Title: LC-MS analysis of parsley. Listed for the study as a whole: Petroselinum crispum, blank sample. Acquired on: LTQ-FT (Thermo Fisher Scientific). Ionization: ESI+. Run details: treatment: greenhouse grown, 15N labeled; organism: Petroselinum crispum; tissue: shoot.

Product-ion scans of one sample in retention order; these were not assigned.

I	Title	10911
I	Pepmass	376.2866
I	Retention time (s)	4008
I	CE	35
110.912 = 1813
125.046 = 1109
127.065 = 3977
143.930 = 1504
166.032 = 1151
170.944 = 1035
181.159 = 1015
202.133 = 1611
207.214 = 1768
210.169 = 1794
227.983 = 1348
229.055 = 1191
240.942 = 3457
243.267 = 1555
266.333 = 2479
276.109 = 1113
283.161 = 1307
299.011 = 1392
316.137 = 1191
320.312 = 1504
324.714 = 2239
327.235 = 2849
330.289 = 4019
332.294 = 1147
335.215 = 1422
341.373 = 6406
345.125 = 4202
346.361 = 1035
348.167 = 2778
357.156 = 4221
358.189 = 7222
359.045 = 10000
361.964 = 1031
364.163 = 4429
367.142 = 1871
367.751 = 2947
//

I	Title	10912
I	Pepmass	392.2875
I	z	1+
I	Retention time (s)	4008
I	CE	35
118.155 = 325
149.064 = 10000
150.029 = 8213
157.930 = 470
166.803 = 1481
168.191 = 1115
169.149 = 558
172.974 = 511
191.106 = 853
197.137 = 354
223.161 = 492
244.295 = 419
261.712 = 962
266.201 = 974
269.867 = 396
280.205 = 1631
283.288 = 537
294.801 = 500
311.264 = 683
330.289 = 437
332.041 = 352
333.322 = 420
334.173 = 571
336.184 = 315
339.297 = 321
342.860 = 1395
346.111 = 712
346.983 = 415
354.721 = 370
357.078 = 770
360.781 = 930
363.384 = 647
364.355 = 553
367.067 = 347
374.331 = 4456
375.103 = 825
//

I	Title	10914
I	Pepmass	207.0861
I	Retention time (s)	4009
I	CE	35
80.951 = 220
82.968 = 229
89.033 = 1735
99.003 = 291
108.981 = 377
110.968 = 732
119.040 = 201
123.015 = 301
128.959 = 2070
133.039 = 3857
145.054 = 2549
146.834 = 2467
149.095 = 436
151.071 = 8911
161.033 = 679
162.941 = 359
165.095 = 461
175.059 = 372
176.117 = 834
177.062 = 938
179.152 = 1608
189.008 = 10000
191.104 = 298
192.019 = 322
//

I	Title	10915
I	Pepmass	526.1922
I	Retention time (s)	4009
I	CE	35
157.043 = 411
165.152 = 807
236.967 = 673
253.206 = 1268
259.901 = 1329
267.277 = 742
271.222 = 1387
303.210 = 1925
332.346 = 4468
337.172 = 741
347.153 = 1181
355.210 = 1660
371.118 = 1164
380.381 = 541
387.077 = 756
393.352 = 1005
395.191 = 1467
418.944 = 1136
444.190 = 1334
460.139 = 2025
465.007 = 2559
466.368 = 5093
467.398 = 2100
479.658 = 5845
480.947 = 1628
492.497 = 957
498.130 = 659
507.311 = 5811
508.289 = 10000
509.241 = 5503
510.590 = 1204
516.994 = 1015
//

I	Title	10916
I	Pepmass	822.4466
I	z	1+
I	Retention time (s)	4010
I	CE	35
271.078 = 642
325.246 = 351
333.170 = 473
361.120 = 317
389.407 = 853
400.040 = 571
407.465 = 414
445.411 = 1793
446.484 = 318
463.124 = 3188
464.123 = 1013
519.163 = 487
537.493 = 1111
539.603 = 346
563.378 = 374
574.763 = 840
607.584 = 1133
608.484 = 10000
645.524 = 1091
647.596 = 431
655.236 = 564
657.222 = 934
675.606 = 782
679.401 = 382
719.407 = 437
739.600 = 714
747.231 = 459
752.091 = 906
756.615 = 347
765.087 = 346
770.649 = 646
777.625 = 486
791.221 = 656
805.044 = 2001
805.988 = 289
806.827 = 346
//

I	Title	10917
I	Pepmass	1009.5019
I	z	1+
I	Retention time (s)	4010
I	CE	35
311.022 = 318
579.591 = 285
828.719 = 266
847.305 = 337
861.777 = 281
879.627 = 961
973.217 = 855
991.132 = 10000
991.807 = 902
//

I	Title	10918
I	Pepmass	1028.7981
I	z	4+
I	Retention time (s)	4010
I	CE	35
401.081 = 4526
451.117 = 980
674.328 = 4629
675.520 = 5015
696.935 = 2554
865.289 = 3979
867.355 = 6802
881.710 = 9072
895.380 = 3796
924.822 = 3611
982.703 = 3269
985.750 = 2886
1011.380 = 7622
1075.423 = 8315
1132.771 = 10000
1142.059 = 8550
//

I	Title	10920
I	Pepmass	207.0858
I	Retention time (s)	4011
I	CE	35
68.989 = 408
82.878 = 304
88.957 = 1456
98.963 = 238
108.995 = 367
110.995 = 731
122.957 = 342
128.916 = 2349
132.976 = 4285
145.083 = 2303
146.919 = 2546
149.048 = 617
151.052 = 8115
160.909 = 497
164.966 = 417
175.048 = 271
176.228 = 1021
177.057 = 876
179.129 = 1210
189.029 = 10000
191.001 = 274
//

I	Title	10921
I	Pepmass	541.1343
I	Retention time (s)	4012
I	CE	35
165.123 = 1896
183.110 = 1171
211.193 = 3203
212.232 = 1158
213.041 = 931
225.255 = 1233
229.083 = 5356
231.154 = 6245
255.004 = 10000
272.990 = 6714
281.130 = 1436
291.147 = 989
293.068 = 1224
315.090 = 1492
339.119 = 1266
341.060 = 1730
353.101 = 1326
359.309 = 3857
377.059 = 8701
383.122 = 1311
389.185 = 1901
409.300 = 1399
426.414 = 1143
442.666 = 1458
455.190 = 1479
464.820 = 955
467.330 = 1230
468.386 = 1099
481.344 = 2607
494.317 = 908
495.098 = 1832
496.302 = 1725
497.227 = 2217
499.421 = 1130
511.208 = 1332
522.940 = 8496
//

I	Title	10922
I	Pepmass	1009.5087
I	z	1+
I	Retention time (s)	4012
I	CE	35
310.942 = 366
487.049 = 242
493.966 = 245
685.261 = 375
733.643 = 354
739.335 = 347
829.462 = 365
847.384 = 800
861.177 = 306
896.918 = 386
923.416 = 245
973.489 = 333
987.517 = 428
991.235 = 10000
//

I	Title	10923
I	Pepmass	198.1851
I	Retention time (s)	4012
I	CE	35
67.005 = 1632
68.984 = 4165
70.964 = 1268
71.881 = 1771
73.902 = 245
78.926 = 2283
81.029 = 5039
81.915 = 349
83.025 = 7988
84.950 = 781
85.924 = 2366
93.041 = 4314
94.902 = 3931
96.971 = 10000
98.028 = 282
99.975 = 3284
102.006 = 254
107.128 = 4221
108.975 = 1411
110.995 = 3748
113.966 = 3306
121.084 = 5547
123.087 = 836
128.046 = 3105
134.962 = 1133
136.888 = 334
137.848 = 762
139.044 = 721
142.119 = 737
156.121 = 1620
156.981 = 270
163.095 = 1451
170.146 = 345
180.024 = 1755
181.183 = 1144
183.896 = 504
//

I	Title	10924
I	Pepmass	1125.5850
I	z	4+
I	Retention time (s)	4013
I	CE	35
541.699 = 1410
543.520 = 683
600.717 = 1076
642.538 = 518
657.075 = 4431
657.776 = 1365
705.079 = 1584
713.620 = 3489
714.713 = 4702
762.812 = 1135
813.372 = 1098
820.899 = 1515
862.347 = 1300
963.002 = 844
969.256 = 566
976.546 = 764
979.071 = 471
1000.190 = 703
1001.006 = 476
1024.148 = 3713
1024.966 = 741
1062.576 = 1976
1082.676 = 778
1097.208 = 464
1198.650 = 548
1379.574 = 2898
1380.640 = 671
1427.024 = 839
1428.097 = 1407
1433.320 = 699
1511.642 = 509
1535.109 = 6938
1535.922 = 10000
1536.707 = 2827
1570.086 = 600
1593.434 = 485
//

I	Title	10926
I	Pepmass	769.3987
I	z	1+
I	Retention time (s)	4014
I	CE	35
318.097 = 958
360.199 = 3325
362.310 = 1083
390.372 = 768
408.319 = 2815
412.496 = 829
445.181 = 1086
469.706 = 1203
501.196 = 1175
510.503 = 518
516.596 = 581
518.756 = 1461
536.390 = 1250
552.084 = 456
571.195 = 834
572.855 = 1398
574.494 = 822
578.009 = 895
590.302 = 3079
606.532 = 858
608.443 = 2654
681.276 = 958
692.085 = 941
711.343 = 1209
713.854 = 2064
716.376 = 1046
725.281 = 3657
735.464 = 1106
749.125 = 2488
752.348 = 10000
//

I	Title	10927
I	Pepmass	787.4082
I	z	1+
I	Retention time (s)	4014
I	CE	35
251.229 = 1011
271.080 = 3882
271.990 = 1536
287.084 = 10000
293.110 = 1322
294.074 = 1059
367.195 = 1107
396.339 = 1107
405.378 = 819
407.344 = 1035
450.741 = 822
477.517 = 1604
505.299 = 1125
537.897 = 1852
553.412 = 2764
557.049 = 1523
573.416 = 583
580.913 = 1056
589.201 = 649
605.093 = 1041
615.330 = 565
625.921 = 1268
637.163 = 640
654.985 = 3179
657.182 = 1011
671.296 = 743
688.772 = 1201
701.513 = 1953
711.423 = 2249
713.082 = 1747
719.691 = 630
721.962 = 1460
741.209 = 723
743.257 = 2030
755.215 = 838
769.273 = 3711
//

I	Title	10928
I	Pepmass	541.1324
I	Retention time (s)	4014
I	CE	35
164.904 = 2280
173.120 = 2423
183.034 = 742
185.230 = 829
201.038 = 2358
211.104 = 2529
213.056 = 1008
214.857 = 759
229.144 = 3818
231.079 = 10000
250.870 = 1301
255.094 = 7163
264.978 = 823
273.065 = 6284
291.190 = 1300
311.006 = 1185
315.228 = 2671
327.027 = 694
332.677 = 1030
337.225 = 1708
348.891 = 1357
359.244 = 4622
363.703 = 1005
377.144 = 8677
389.184 = 847
395.225 = 720
398.773 = 1151
415.232 = 740
453.407 = 1298
467.324 = 2046
481.229 = 1017
483.490 = 869
495.101 = 754
513.081 = 969
522.242 = 1348
523.266 = 7764
//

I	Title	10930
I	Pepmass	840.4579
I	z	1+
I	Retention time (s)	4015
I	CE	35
248.908 = 1494
270.217 = 1620
361.330 = 3748
460.147 = 4358
467.023 = 1494
514.516 = 962
529.072 = 3440
536.729 = 4956
540.133 = 2878
568.765 = 2162
655.872 = 1492
660.729 = 2910
664.258 = 1501
701.524 = 1493
744.107 = 10000
794.021 = 2488
808.503 = 1361
821.063 = 3386
822.372 = 2881
826.724 = 4648
//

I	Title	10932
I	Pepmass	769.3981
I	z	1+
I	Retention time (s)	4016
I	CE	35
223.180 = 442
233.114 = 795
269.178 = 255
288.173 = 317
302.102 = 596
309.080 = 619
339.136 = 545
357.151 = 1043
376.942 = 596
396.145 = 548
409.041 = 378
414.356 = 1792
444.300 = 516
482.288 = 1389
500.215 = 579
507.017 = 1395
526.379 = 887
537.451 = 782
574.526 = 256
584.444 = 381
597.833 = 1537
608.213 = 409
632.609 = 919
639.873 = 471
648.157 = 920
678.225 = 286
709.556 = 1489
716.631 = 1080
726.690 = 703
734.669 = 379
752.422 = 10000
//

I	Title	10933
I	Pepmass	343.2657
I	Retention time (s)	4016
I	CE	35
307.084 = 412
325.210 = 10000
//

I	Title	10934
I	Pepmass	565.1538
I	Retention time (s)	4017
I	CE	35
271.047 = 10000
403.047 = 210
433.117 = 4680
505.224 = 225
528.690 = 289
546.556 = 267
547.493 = 354
//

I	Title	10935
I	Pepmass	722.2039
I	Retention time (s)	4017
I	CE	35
207.058 = 402
273.807 = 545
298.020 = 438
342.980 = 725
377.148 = 1559
398.673 = 368
403.416 = 1539
419.150 = 941
435.413 = 618
437.396 = 1517
445.115 = 797
481.556 = 892
492.340 = 474
499.237 = 2257
507.488 = 997
508.617 = 509
523.166 = 474
540.971 = 10000
545.366 = 473
550.170 = 941
559.026 = 670
577.855 = 776
589.302 = 472
601.279 = 1243
636.320 = 991
640.817 = 402
644.279 = 1027
656.016 = 955
662.527 = 403
665.980 = 406
685.311 = 1174
689.284 = 331
703.287 = 960
//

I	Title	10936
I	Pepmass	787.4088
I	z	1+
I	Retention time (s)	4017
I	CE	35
287.045 = 10000
311.365 = 498
351.227 = 745
407.085 = 698
427.293 = 358
441.159 = 345
451.400 = 1177
458.138 = 436
463.482 = 345
483.478 = 610
492.740 = 561
509.497 = 376
529.471 = 789
539.130 = 774
555.296 = 529
567.198 = 850
578.294 = 695
589.387 = 954
593.312 = 874
594.387 = 884
597.202 = 561
599.429 = 1499
607.448 = 438
611.290 = 972
624.699 = 1785
626.136 = 756
651.044 = 1064
655.169 = 2737
656.990 = 551
671.291 = 684
711.081 = 407
715.567 = 1837
727.219 = 1052
737.508 = 757
751.404 = 811
769.306 = 1956
//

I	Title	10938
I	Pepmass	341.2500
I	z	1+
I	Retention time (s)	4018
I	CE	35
307.295 = 459
325.204 = 10000
//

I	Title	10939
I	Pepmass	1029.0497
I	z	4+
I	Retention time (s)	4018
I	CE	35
749.485 = 1678
753.059 = 1549
777.276 = 2368
818.565 = 2644
867.285 = 5200
925.078 = 2225
939.349 = 2983
982.108 = 1680
982.935 = 5396
1011.586 = 3350
1049.132 = 4568
1089.850 = 10000
1132.868 = 5171
1149.960 = 1538
1196.456 = 2971
1198.318 = 1260
1213.206 = 4766
1262.612 = 6914
1560.445 = 2703
//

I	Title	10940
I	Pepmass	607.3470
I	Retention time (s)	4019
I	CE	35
257.199 = 263
267.240 = 1116
269.174 = 659
271.013 = 10000
285.346 = 206
287.043 = 408
303.293 = 600
321.225 = 615
323.189 = 260
330.300 = 228
339.182 = 1096
371.120 = 326
377.330 = 722
379.122 = 414
395.348 = 2281
417.114 = 206
447.293 = 312
457.318 = 210
463.443 = 612
475.114 = 6152
479.516 = 239
511.433 = 208
517.064 = 233
533.221 = 513
535.244 = 209
543.696 = 219
549.604 = 248
556.019 = 215
561.211 = 321
571.363 = 1149
589.361 = 1975
590.449 = 205
//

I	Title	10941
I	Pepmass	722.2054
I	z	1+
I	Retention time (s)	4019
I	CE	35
258.880 = 536
271.202 = 537
285.174 = 438
335.302 = 688
341.083 = 882
363.126 = 403
369.340 = 889
376.052 = 650
377.060 = 948
380.414 = 1847
381.317 = 504
385.251 = 920
396.060 = 1136
397.232 = 784
411.448 = 570
424.106 = 756
429.277 = 1183
455.138 = 450
472.175 = 685
502.514 = 1646
515.016 = 1116
524.837 = 571
540.587 = 5464
541.224 = 10000
573.338 = 1110
580.304 = 603
587.408 = 599
589.240 = 832
642.945 = 1214
649.449 = 1757
677.420 = 538
679.991 = 620
686.748 = 724
693.257 = 670
703.527 = 1226
705.219 = 1060
//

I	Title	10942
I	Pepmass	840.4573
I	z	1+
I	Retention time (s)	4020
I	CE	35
335.002 = 3701
349.351 = 2583
386.377 = 2466
496.690 = 3372
501.261 = 4067
502.349 = 3665
571.327 = 9214
601.304 = 6006
615.412 = 5488
649.514 = 2390
662.734 = 4290
674.562 = 3894
677.159 = 4683
678.102 = 9956
706.289 = 2971
737.196 = 3447
751.500 = 10000
780.553 = 3835
793.453 = 9536
806.107 = 6118
822.291 = 7993
//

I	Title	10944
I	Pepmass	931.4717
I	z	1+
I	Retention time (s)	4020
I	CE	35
647.315 = 506
679.324 = 959
733.490 = 309
751.397 = 838
769.308 = 10000
793.300 = 410
859.441 = 216
877.512 = 450
895.410 = 542
//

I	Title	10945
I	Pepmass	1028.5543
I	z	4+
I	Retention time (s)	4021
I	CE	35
609.126 = 824
774.770 = 2700
776.874 = 3003
788.910 = 953
865.269 = 3062
876.869 = 4177
894.879 = 4517
985.162 = 2347
1009.977 = 1130
1168.175 = 10000
1263.896 = 1378
//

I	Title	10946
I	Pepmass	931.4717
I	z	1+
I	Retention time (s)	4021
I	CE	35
646.760 = 210
648.366 = 393
679.374 = 510
680.422 = 1067
734.428 = 349
752.331 = 760
769.328 = 1323
770.430 = 10000
794.479 = 372
860.546 = 270
878.596 = 432
896.420 = 657
914.293 = 270
//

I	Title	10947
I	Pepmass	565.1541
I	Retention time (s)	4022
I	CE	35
271.058 = 10000
403.176 = 235
433.144 = 4275
547.182 = 698
//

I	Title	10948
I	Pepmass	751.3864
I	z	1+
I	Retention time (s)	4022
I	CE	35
215.169 = 484
251.202 = 474
261.024 = 923
267.138 = 961
269.338 = 1218
285.169 = 674
291.009 = 456
327.379 = 822
339.244 = 3335
377.321 = 1385
395.400 = 3342
413.159 = 1317
419.212 = 682
463.168 = 682
463.806 = 1263
471.413 = 776
483.206 = 1060
519.486 = 638
527.178 = 593
537.237 = 696
546.759 = 528
571.551 = 775
575.341 = 1215
589.346 = 1748
591.389 = 777
605.290 = 2148
607.289 = 1081
660.271 = 2354
679.351 = 1534
687.566 = 2939
691.174 = 622
697.384 = 715
703.308 = 590
704.859 = 1681
715.390 = 2690
733.236 = 10000
//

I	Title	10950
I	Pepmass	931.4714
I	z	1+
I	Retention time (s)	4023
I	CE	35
647.385 = 664
679.363 = 1249
733.459 = 211
751.358 = 841
769.328 = 10000
793.400 = 317
877.337 = 463
895.432 = 503
913.347 = 253
//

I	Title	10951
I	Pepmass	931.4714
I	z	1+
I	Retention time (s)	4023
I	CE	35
647.237 = 260
648.358 = 1072
679.553 = 339
680.412 = 1313
751.397 = 215
752.318 = 906
769.604 = 3418
770.383 = 10000
794.508 = 282
812.372 = 286
878.375 = 471
896.409 = 900
914.200 = 229
//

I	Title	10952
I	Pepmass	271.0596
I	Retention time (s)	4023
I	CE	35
119.015 = 338
120.937 = 405
123.023 = 363
126.924 = 397
132.938 = 322
137.031 = 308
142.971 = 274
144.934 = 651
152.967 = 4192
156.850 = 364
163.039 = 358
170.968 = 293
175.160 = 352
181.030 = 269
189.063 = 213
193.008 = 438
195.127 = 314
197.041 = 295
203.022 = 4864
206.997 = 303
209.042 = 312
210.913 = 880
212.913 = 282
215.253 = 209
223.030 = 431
225.029 = 1973
227.121 = 217
229.042 = 1759
230.016 = 244
235.134 = 817
239.161 = 322
243.137 = 945
252.025 = 683
253.071 = 10000
254.155 = 642
256.090 = 446
//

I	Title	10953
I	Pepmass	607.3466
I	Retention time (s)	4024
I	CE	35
257.006 = 226
267.172 = 1017
269.262 = 624
271.050 = 10000
285.083 = 228
287.126 = 312
303.331 = 234
321.193 = 251
339.291 = 1072
395.212 = 2308
403.289 = 393
439.223 = 209
445.315 = 314
463.261 = 1373
475.137 = 5664
479.313 = 317
507.390 = 276
521.430 = 218
533.365 = 320
541.538 = 291
552.982 = 339
561.368 = 271
562.808 = 390
571.294 = 1438
589.336 = 2432
598.318 = 207
//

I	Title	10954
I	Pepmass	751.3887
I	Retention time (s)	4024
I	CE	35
239.133 = 856
285.197 = 1119
303.113 = 738
311.336 = 521
373.351 = 679
377.112 = 1525
395.291 = 1755
399.010 = 450
425.238 = 649
451.001 = 890
457.324 = 439
477.236 = 439
491.216 = 712
499.330 = 840
505.224 = 526
509.225 = 560
510.187 = 830
515.232 = 1021
517.395 = 646
519.200 = 927
521.572 = 882
529.719 = 464
533.220 = 446
537.048 = 457
551.391 = 1068
552.354 = 521
571.132 = 571
589.562 = 1117
607.452 = 1611
673.371 = 897
679.482 = 864
703.655 = 511
704.961 = 674
715.394 = 2085
719.517 = 515
733.229 = 10000
//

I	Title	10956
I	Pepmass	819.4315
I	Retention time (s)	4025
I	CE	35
239.095 = 243
301.335 = 374
313.058 = 248
316.111 = 450
320.171 = 330
331.268 = 580
358.443 = 295
389.444 = 382
391.216 = 263
449.449 = 667
499.597 = 1198
517.247 = 427
519.152 = 659
531.039 = 512
563.320 = 892
567.340 = 483
571.552 = 468
639.390 = 1010
649.275 = 329
686.987 = 351
758.552 = 263
776.354 = 220
801.034 = 10000
801.670 = 2622
//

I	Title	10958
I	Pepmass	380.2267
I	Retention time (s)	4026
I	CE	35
113.055 = 602
145.068 = 1432
155.153 = 1708
157.093 = 1271
183.133 = 1334
185.204 = 602
217.090 = 1447
220.202 = 1202
222.169 = 845
227.057 = 399
259.012 = 1169
261.020 = 1643
269.057 = 2034
282.955 = 868
287.081 = 345
291.224 = 1202
320.133 = 2739
321.679 = 706
322.378 = 824
325.097 = 670
328.873 = 1786
330.966 = 826
334.369 = 1068
335.304 = 895
342.335 = 1493
345.180 = 603
348.959 = 1266
354.797 = 534
359.241 = 1270
362.304 = 10000
363.044 = 2316
365.036 = 1534
366.438 = 612
//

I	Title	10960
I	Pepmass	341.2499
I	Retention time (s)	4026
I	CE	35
109.049 = 590
135.012 = 264
146.979 = 219
149.143 = 226
161.052 = 203
191.056 = 365
205.154 = 336
217.208 = 261
231.191 = 200
247.313 = 352
283.172 = 817
299.311 = 414
305.287 = 365
313.289 = 318
323.206 = 10000
//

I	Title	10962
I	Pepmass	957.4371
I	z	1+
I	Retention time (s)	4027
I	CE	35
673.378 = 837
705.444 = 691
777.446 = 1097
795.230 = 10000
837.233 = 303
903.344 = 393
921.369 = 445
939.458 = 323
//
